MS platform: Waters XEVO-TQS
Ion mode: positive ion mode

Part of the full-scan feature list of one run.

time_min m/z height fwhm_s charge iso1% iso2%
8.67 623.131 7.2e6 44 - - -
8.67 535.053 7.1e6 22 - - -
8.67 303.644 7.1e6 44 - - -
8.67 518.538 6.8e6 35 - - -
8.67 606.296 6.8e6 47 - - -
8.67 150.509 6.6e6 41 - - -
8.67 563.922 6.5e6 64 - - -
8.67 710.886 6.2e6 87 - - -
8.72 710.246 1.6e7 400 - - -
8.72 578.580 1.4e7 219 - - -
8.72 710.438 1.3e7 232 - - -
8.72 446.461 1.1e7 213 - - -
8.72 445.693 8.6e6 140 - - -
8.72 540.238 8.0e6 51 - - -
8.72 562.129 7.4e6 47 - - -
8.72 564.178 7.0e6 47 - - -
8.72 711.270 6.9e6 19 - - -
8.77 534.477 1.7e7 251 - - -
8.77 665.952 1.6e7 251 - - -
8.77 709.990 1.5e7 416 - - -
8.77 150.445 1.4e7 115 - - -
8.77 709.862 1.4e7 235 - - -
8.77 754.154 1.2e7 245 - - -
8.77 798.127 1.2e7 210 - - -
8.77 798.191 1.1e7 223 - - -
8.77 710.694 8.5e6 175 - - -
8.77 754.666 8.0e6 121 - - -
8.77 584.405 7.6e6 87 - - -
8.77 667.040 7.5e6 38 - - -
8.77 623.323 6.6e6 28 - - -
8.77 652.062 5.7e6 28 - - -
8.82 490.245 1.7e7 257 - - -
8.82 666.528 1.3e7 207 - - -
8.82 798.255 1.1e7 223 - - -
8.82 540.174 8.1e6 57 - - -
8.82 666.912 7.7e6 47 - - -
8.82 118.433 7.3e6 41 - - -
8.82 535.501 7.2e6 28 - - -
8.82 561.937 6.6e6 41 - - -
8.82 711.078 6.4e6 35 - - -
8.82 652.382 5.5e6 28 - - -
8.88 490.117 1.7e7 276 - - -
8.88 490.181 1.7e7 314 - - -
8.88 754.218 1.3e7 235 - - -
8.88 754.090 1.2e7 207 - - -
8.88 797.935 1.0e7 223 - - -
8.88 797.999 1.0e7 204 - - -
8.88 797.871 9.6e6 194 - - -
8.88 753.706 8.1e6 125 - - -
8.88 579.156 7.7e6 38 - - -
8.88 578.964 7.6e6 77 - - -
8.88 667.232 7.5e6 51 - - -
8.88 518.218 6.7e6 35 - - -
8.88 709.606 5.9e6 38 - - -
8.88 535.309 5.2e6 25 - - -
8.93 534.413 1.7e7 273 - - -
8.93 710.182 1.6e7 362 - - -
8.93 710.374 1.3e7 295 - - -
8.93 754.282 1.2e7 216 - - -
8.93 798.383 1.1e7 232 - - -
8.93 665.696 1.0e7 229 - - -
8.93 117.665 9.5e6 54 - - -
8.93 584.469 7.5e6 90 - - -
8.93 564.114 7.3e6 41 - - -
8.93 608.152 6.8e6 83 - - -
8.93 579.220 6.2e6 22 - - -
8.98 754.346 1.4e7 121 - - -
8.98 754.538 9.8e6 223 - - -
8.98 358.185 7.3e6 35 - - -
8.98 750.698 7.1e6 47 - - -
8.98 578.900 6.6e6 87 - - -
8.98 608.024 6.2e6 47 - - -
8.98 518.154 6.0e6 38 - - -
9.04 622.490 1.6e7 238 - - -
9.04 621.722 1.4e7 235 - - -
9.04 751.018 7.9e6 51 - - -
9.04 606.616 6.5e6 44 - - -
9.09 622.682 1.1e7 223 - - -
9.09 750.826 6.8e6 32 - - -
9.09 606.552 6.5e6 25 - - -
9.14 750.890 7.1e6 38 - - -
9.30 686.371 1.8e7 228 - - -
9.30 686.435 1.6e7 202 - - -
9.30 683.362 1.3e7 174 - - -
9.30 686.563 1.3e7 250 - - -
9.30 686.691 1.3e7 13 - - -
9.30 686.883 1.1e7 54 - - -
9.30 687.011 1.1e7 13 - - -
9.30 488.005 1.1e7 32 - - -
9.30 687.075 1.1e7 13 - - -
9.30 686.947 9.9e6 13 - - -
9.35 761.451 1.7e7 13 - - -
9.35 761.323 1.7e7 13 - - -
9.35 686.499 1.5e7 237 - - -
9.35 686.819 1.2e7 19 - - -
9.35 798.511 1.1e7 238 - - -
9.35 686.755 1.1e7 25 - - -
9.40 757.291 1.4e7 13 - - -
9.40 761.387 1.4e7 13 - - -
9.40 798.575 1.3e7 131 - - -
9.40 798.895 1.3e7 19 - - -
9.40 798.703 1.2e7 54 - - -
9.40 798.767 1.1e7 28 - - -
9.40 401.907 1.1e7 264 - - -
9.40 799.023 1.1e7 19 - - -
9.40 798.447 1.1e7 248 - - -
9.40 516.810 1.1e7 19 - - -
9.40 798.639 9.1e6 13 - - -
9.46 542.734 9.5e6 19 - - -
9.51 834.930 1.5e7 13 - - -
9.51 834.546 1.5e7 22 - - -
9.51 834.610 1.5e7 13 - - -
9.51 834.674 1.4e7 13 - - -
9.51 831.346 1.4e7 16 - - -
9.51 835.122 1.4e7 13 - - -
9.51 542.158 1.3e7 38 - - -
9.51 834.738 1.3e7 13 - - -
9.51 542.414 1.2e7 28 - - -
9.51 542.606 1.2e7 32 - - -
9.51 835.250 1.2e7 13 - - -
9.51 542.286 1.2e7 28 - - -
9.56 542.350 1.4e7 32 - - -
9.56 542.478 1.3e7 35 - - -
9.56 542.222 1.3e7 22 - - -
9.56 542.670 1.2e7 22 - - -
9.56 542.030 1.1e7 28 - - -
9.56 541.966 9.1e6 19 - - -
9.56 516.874 7.9e6 22 - - -
9.62 571.411 1.7e7 28 - - -
9.62 571.347 1.5e7 25 - - -
9.62 571.603 1.4e7 28 - - -
9.62 571.155 1.4e7 47 - - -
9.62 542.094 1.3e7 35 - - -
9.67 570.963 1.6e7 41 - - -
9.67 571.283 1.6e7 35 - - -
9.67 571.219 1.5e7 28 - - -
9.67 571.475 1.4e7 28 - - -
9.67 571.091 1.4e7 35 - - -
9.67 460.031 9.2e6 32 - - -
9.72 569.875 1.5e7 25 - - -
9.72 571.539 1.4e7 41 - - -
9.72 571.795 1.1e7 13 - - -
9.72 571.731 1.1e7 19 - - -
9.77 571.027 1.4e7 38 - - -
9.83 842.483 1.4e7 13 - - -
9.83 842.355 1.4e7 16 - - -
9.83 842.291 1.3e7 16 - - -
9.88 754.346 1.1e7 16 - - -
9.88 754.154 1.1e7 19 - - -
9.88 754.474 9.2e6 19 - - -
9.93 754.282 1.1e7 13 - - -
9.93 754.218 1.1e7 35 - - -
9.98 768.428 1.2e7 13 - - -
10.04 768.300 1.2e7 16 - - -
10.04 768.236 1.1e7 13 - - -
10.09 782.573 1.7e7 22 - - -
10.09 782.765 1.6e7 16 - - -
10.09 782.061 1.2e7 16 - - -
10.09 781.997 1.2e7 16 - - -
10.09 750.954 9.4e6 16 - - -
10.14 782.317 1.7e7 25 - - -
10.14 782.509 1.6e7 19 - - -
10.14 782.445 1.5e7 19 - - -
10.14 810.608 1.5e7 25 - - -
10.14 782.253 1.4e7 19 - - -
10.14 782.701 1.4e7 16 - - -
10.14 782.637 1.3e7 19 - - -
10.14 782.189 1.3e7 25 - - -
10.14 709.733 1.1e7 32 - - -
10.14 834.098 1.1e7 19 - - -
10.20 796.079 1.6e7 19 - - -
10.20 796.847 1.4e7 22 - - -
10.20 810.672 1.4e7 28 - - -
10.20 782.381 1.4e7 22 - - -
10.20 796.015 1.3e7 25 - - -
10.20 795.951 1.3e7 16 - - -
10.20 796.783 1.3e7 22 - - -
10.20 797.679 1.2e7 25 - - -
10.20 796.911 1.2e7 22 - - -
10.20 782.829 1.2e7 16 - - -
10.20 797.551 1.1e7 13 - - -
10.20 797.295 1.0e7 16 - - -
10.20 709.798 9.9e6 51 - - -
10.25 796.655 1.8e7 28 - - -
10.25 796.143 1.8e7 28 - - -
10.25 810.352 1.6e7 28 - - -
10.25 810.480 1.6e7 28 - - -
10.25 810.288 1.5e7 28 - - -
10.25 796.719 1.5e7 25 - - -
10.25 810.544 1.5e7 32 - - -
10.25 810.032 1.3e7 22 - - -
10.25 810.096 1.2e7 22 - - -
10.25 709.862 1.2e7 92 - - -
10.25 537.037 1.1e7 98 - - -
10.25 533.901 1.1e7 44 - - -
10.25 797.359 1.0e7 13 - - -
10.25 577.876 1.0e7 73 - - -
10.30 686.691 9.6e6 41 - - -
10.30 687.075 9.1e6 28 - - -
10.35 710.438 9.5e6 28 - - -
10.35 824.113 9.3e6 25 - - -
10.41 810.416 1.4e7 32 - - -
10.41 810.224 1.4e7 32 - - -
10.41 810.160 1.3e7 25 - - -
10.41 824.433 1.2e7 19 - - -
10.41 824.497 1.2e7 16 - - -
10.41 824.305 1.1e7 19 - - -
10.41 537.101 1.1e7 95 - - -
10.41 824.241 1.0e7 22 - - -
10.41 824.561 1.0e7 19 - - -
10.46 824.625 1.0e7 22 - - -
10.51 536.781 1.1e7 82 - - -
10.56 535.501 1.3e7 184 - - -
10.56 536.973 1.2e7 82 - - -
10.56 489.989 9.0e6 44 - - -
10.56 832.306 8.5e6 22 - - -
10.67 536.269 1.5e7 247 - - -
10.72 709.733 9.2e6 28 - - -
10.78 621.850 9.0e6 25 - - -
10.83 536.461 1.1e7 152 - - -
10.83 710.374 1.0e7 13 - - -
10.88 536.333 1.3e7 234 - - -
10.88 612.377 1.3e7 237 - - -
10.88 622.362 1.1e7 44 - - -
10.88 612.505 1.1e7 19 - - -
10.93 536.909 1.1e7 66 - - -
10.93 622.298 1.0e7 57 - - -
10.99 535.693 1.5e7 234 - - -
10.99 457.663 1.1e7 32 - - -
11.04 389.169 9.0e6 38 - - -
11.09 535.629 1.4e7 266 - - -
11.09 710.310 9.0e6 38 - - -
11.14 832.434 9.8e6 57 - - -
11.20 612.313 1.4e7 225 - - -
11.20 686.627 1.1e7 108 - - -
11.25 536.141 1.6e7 240 - - -
11.25 536.205 1.6e7 244 - - -
11.25 609.369 1.0e7 60 - - -
11.30 536.525 1.1e7 57 - - -
11.30 577.812 8.6e6 19 - - -
11.36 536.397 1.3e7 177 - - -
11.36 686.691 1.0e7 231 - - -
11.36 489.925 9.8e6 38 - - -
11.36 571.347 8.9e6 22 - - -
11.41 622.106 9.2e6 25 - - -
11.46 533.965 1.0e7 35 - - -
11.51 612.441 1.3e7 155 - - -
11.51 542.222 1.0e7 76 - - -
11.51 430.201 9.5e6 51 - - -
11.57 687.139 1.1e7 51 - - -
11.57 430.265 1.1e7 180 - - -
11.57 401.779 1.0e7 111 - - -
11.57 578.388 8.8e6 19 - - -
11.62 389.361 9.1e6 149 - - -
11.72 612.249 1.4e7 259 - - -
11.72 609.369 1.1e7 92 - - -
11.72 389.297 1.1e7 16 - - -
11.78 760.427 9.7e6 47 - - -
11.78 577.876 8.9e6 57 - - -
11.83 831.730 1.1e7 108 - - -
11.83 709.862 9.1e6 32 - - -
11.88 832.178 1.1e7 51 - - -
11.88 832.050 1.1e7 130 - - -
11.88 389.425 1.0e7 89 - - -
11.88 571.027 8.4e6 32 - - -
11.94 622.042 9.6e6 25 - - -
11.94 571.219 9.0e6 19 - - -
11.99 687.203 1.0e7 22 - - -
11.99 430.457 9.6e6 108 - - -
11.99 542.670 8.6e6 16 - - -
12.04 536.909 9.4e6 35 - - -
12.09 686.627 1.2e7 130 - - -
12.09 534.029 1.0e7 32 - - -
12.09 570.963 9.7e6 161 - - -
12.15 612.505 1.1e7 54 - - -
12.15 430.137 1.1e7 70 - - -
12.15 389.233 1.0e7 95 - - -
12.20 536.525 9.1e6 76 - - -
12.20 536.653 8.0e6 25 - - -
12.25 537.037 9.7e6 54 - - -
12.25 750.826 8.5e6 25 - - -
12.25 305.692 8.4e6 38 - - -
12.25 388.976 8.2e6 32 - - -
12.30 389.104 9.6e6 19 - - -
12.30 832.178 9.4e6 13 - - -
12.30 430.393 9.1e6 104 - - -
12.36 389.297 9.7e6 19 - - -
12.41 536.973 8.8e6 76 - - -
12.46 334.884 1.0e7 54 - - -
12.46 571.475 8.9e6 60 - - -
12.52 687.075 1.2e7 41 - - -
12.57 751.274 9.3e6 22 - - -
12.57 750.890 9.0e6 16 - - -
12.73 408.245 8.3e6 25 - - -
12.78 687.139 1.0e7 60 - - -
12.78 326.690 8.5e6 51 - - -
12.83 571.091 9.6e6 108 - - -
12.83 751.210 8.4e6 25 - - -
12.83 751.146 8.3e6 41 - - -
12.89 751.018 8.8e6 54 - - -
12.94 430.073 9.3e6 22 - - -
12.94 571.283 9.2e6 89 - - -
12.94 389.040 8.9e6 79 - - -
12.94 429.945 8.4e6 22 - - -
12.99 750.826 9.4e6 16 - - -
12.99 388.912 9.2e6 19 - - -
12.99 363.371 7.1e6 25 - - -
13.04 571.603 8.5e6 35 - - -
13.10 569.875 8.9e6 38 - - -
13.10 408.117 7.8e6 22 - - -
13.20 389.297 9.4e6 79 - - -
13.20 686.755 8.3e6 25 - - -
13.20 335.268 7.4e6 22 - - -
13.25 571.027 8.9e6 73 - - -
13.25 389.233 8.6e6 57 - - -
13.25 750.890 8.4e6 32 - - -
13.31 389.104 8.9e6 51 - - -
13.36 571.411 1.0e7 92 - - -
13.41 335.332 7.7e6 35 - - -
13.52 536.397 9.2e6 28 - - -
13.62 687.203 8.9e6 41 - - -
13.62 389.489 8.7e6 76 - - -
13.68 516.874 8.6e6 32 - - -
13.73 686.499 9.2e6 38 - - -
13.89 388.912 8.9e6 73 - - -
13.94 141.930 9.5e6 35 - - -
13.94 430.521 9.3e6 32 - - -
13.94 687.011 9.2e6 111 - - -
13.99 124.131 8.5e6 32 - - -
14.05 331.555 1.2e7 180 - - -
14.10 488.709 9.1e6 41 - - -
14.15 759.915 9.0e6 32 - - -
14.26 430.073 7.3e6 19 - - -
14.26 710.054 6.9e6 32 - - -
14.36 430.457 9.5e6 79 - - -
14.36 571.411 8.2e6 25 - - -
14.41 97.945 7.9e6 32 - - -
14.41 687.075 7.9e6 13 - - -
14.47 389.361 9.8e6 38 - - -
14.52 325.857 9.7e6 149 - - -
14.52 571.475 8.7e6 57 - - -
14.57 139.113 9.9e6 54 - - -
14.57 141.866 7.9e6 25 - - -
14.57 536.333 7.1e6 32 - - -
14.68 759.979 8.7e6 19 - - -
